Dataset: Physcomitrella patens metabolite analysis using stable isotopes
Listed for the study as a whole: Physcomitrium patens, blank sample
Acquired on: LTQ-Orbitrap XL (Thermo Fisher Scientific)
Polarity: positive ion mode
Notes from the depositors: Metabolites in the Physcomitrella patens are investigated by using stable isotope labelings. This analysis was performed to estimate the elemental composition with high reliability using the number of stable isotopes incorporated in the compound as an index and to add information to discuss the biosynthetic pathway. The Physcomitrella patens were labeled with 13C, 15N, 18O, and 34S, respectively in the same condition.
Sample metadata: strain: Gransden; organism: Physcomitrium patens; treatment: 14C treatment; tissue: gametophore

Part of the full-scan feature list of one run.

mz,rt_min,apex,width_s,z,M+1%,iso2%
373.296,17.42,9.3e6,10,-,-,-
187.653,17.42,7.7e6,9,1,1,10
374.299,17.42,7.4e6,10,-,-,-
188.155,17.42,5.3e6,6,1,1,6
375.303,17.42,5.0e6,10,-,-,-
188.657,17.42,3.2e6,9,1,23,4
376.306,17.42,2.9e6,10,-,-,-
377.310,17.42,1.5e6,10,-,-,-
189.158,17.42,1.5e6,9,1,22,3
378.313,17.42,7.0e5,9,-,-,-
379.316,17.42,3.4e5,9,-,-,-
189.158,17.45,1.5e6,9,1,22,3
261.144,17.60,3.9e6,8,-,-,-
262.148,17.60,3.2e6,8,-,-,-
263.151,17.60,1.6e6,8,-,-,-
264.155,17.60,5.5e5,8,1,31,9
205.097,17.65,5.7e6,7,-,-,-
188.657,17.65,1.8e6,4,-,-,-
206.100,17.65,1.8e6,7,-,-,-
188.071,17.65,1.0e6,7,-,-,-
189.158,17.65,8.8e5,4,-,-,-
207.104,17.65,7.1e5,7,-,-,-
189.074,17.65,3.2e5,7,-,-,-
208.107,17.65,2.9e5,7,-,-,-
373.296,17.67,7.7e6,9,-,-,-
374.299,17.67,6.3e6,9,-,-,-
187.152,17.67,6.0e6,9,-,-,-
187.653,17.67,5.1e6,9,-,-,-
375.303,17.67,4.5e6,9,-,-,-
188.155,17.67,3.3e6,7,-,-,-
376.306,17.67,2.4e6,9,-,-,-
377.310,17.67,1.3e6,9,-,-,-
378.313,17.67,5.7e5,9,-,-,-
189.660,17.67,4.8e5,9,1,21,4
379.316,17.67,2.6e5,9,-,-,-
135.102,17.77,3.8e5,14,1,7,-
195.088,17.83,5.9e5,17,-,-,-
323.197,17.83,3.4e5,8,-,-,-
462.161,18.07,5.8e5,12,-,-,-
463.164,18.07,5.3e5,12,-,-,-
464.167,18.07,3.9e5,12,-,-,-
316.212,18.10,6.2e5,9,1,17,-
360.129,18.35,4.2e5,10,-,-,-
361.132,18.35,2.6e5,10,-,-,-
295.129,18.49,3.0e6,7,-,-,-
296.132,18.49,2.5e6,10,-,-,-
297.135,18.49,1.4e6,10,-,-,-
298.139,18.49,5.6e5,10,-,-,-
411.186,18.49,3.8e5,9,-,-,-
412.190,18.49,3.5e5,9,1,45,17
275.197,18.52,1.5e6,9,-,-,-
276.200,18.52,9.2e5,9,-,-,-
195.088,18.52,5.7e5,16,-,-,-
277.203,18.52,4.6e5,9,-,-,-
390.139,18.55,1.6e6,10,-,-,-
391.143,18.55,7.0e5,10,1,41,17
344.134,18.74,4.7e5,9,-,-,-
345.137,18.74,2.7e5,9,-,-,-
378.649,18.78,3.5e5,9,2,66,-
195.088,18.84,5.7e5,20,-,-,-
206.657,18.87,2.6e6,6,-,-,-
412.307,18.87,2.3e6,8,-,-,-
207.159,18.87,2.1e6,6,-,-,-
413.310,18.87,1.8e6,8,-,-,-
207.660,18.87,1.4e6,6,-,-,-
414.314,18.87,1.3e6,6,-,-,-
208.162,18.87,8.8e5,6,-,-,-
415.317,18.87,7.5e5,8,-,-,-
208.664,18.87,4.6e5,6,1,24,5
416.321,18.87,4.2e5,6,-,-,-
373.296,18.89,2.7e5,8,-,-,-
386.647,18.92,2.8e5,9,2,59,-
229.155,18.95,2.7e5,9,-,-,-
296.161,18.99,7.9e5,10,-,-,-
297.164,18.99,5.0e5,10,-,-,-
298.167,18.99,2.5e5,10,-,-,-
378.649,19.02,4.2e5,10,-,-,-
369.644,19.02,2.9e5,10,2,66,-
337.212,19.09,2.9e5,8,-,-,-
155.154,19.12,3.8e6,10,1,9,-
195.088,19.12,6.2e5,101,-,-,-
207.660,19.12,3.1e5,6,-,-,-
756.291,19.23,3.4e5,21,1,76,46
379.151,19.23,3.3e5,9,2,52,-
316.212,19.27,7.0e5,9,1,17,-
273.217,19.56,5.6e5,10,-,-,-
274.221,19.56,3.2e5,10,-,-,-
334.140,19.75,2.0e6,8,-,-,-
335.143,19.75,1.6e6,8,-,-,-
336.146,19.75,8.2e5,8,-,-,-
405.159,19.75,5.5e5,8,-,-,-
404.155,19.75,5.3e5,8,-,-,-
337.150,19.75,3.5e5,8,-,-,-
406.162,19.75,3.3e5,8,-,-,-
390.140,19.75,2.7e5,8,-,-,-
549.165,19.94,3.7e5,12,-,-,-
550.168,19.94,3.1e5,12,-,-,-
378.649,19.94,3.0e5,12,2,76,-
548.161,19.94,2.8e5,12,-,-,-
273.217,20.14,1.4e7,7,-,-,-
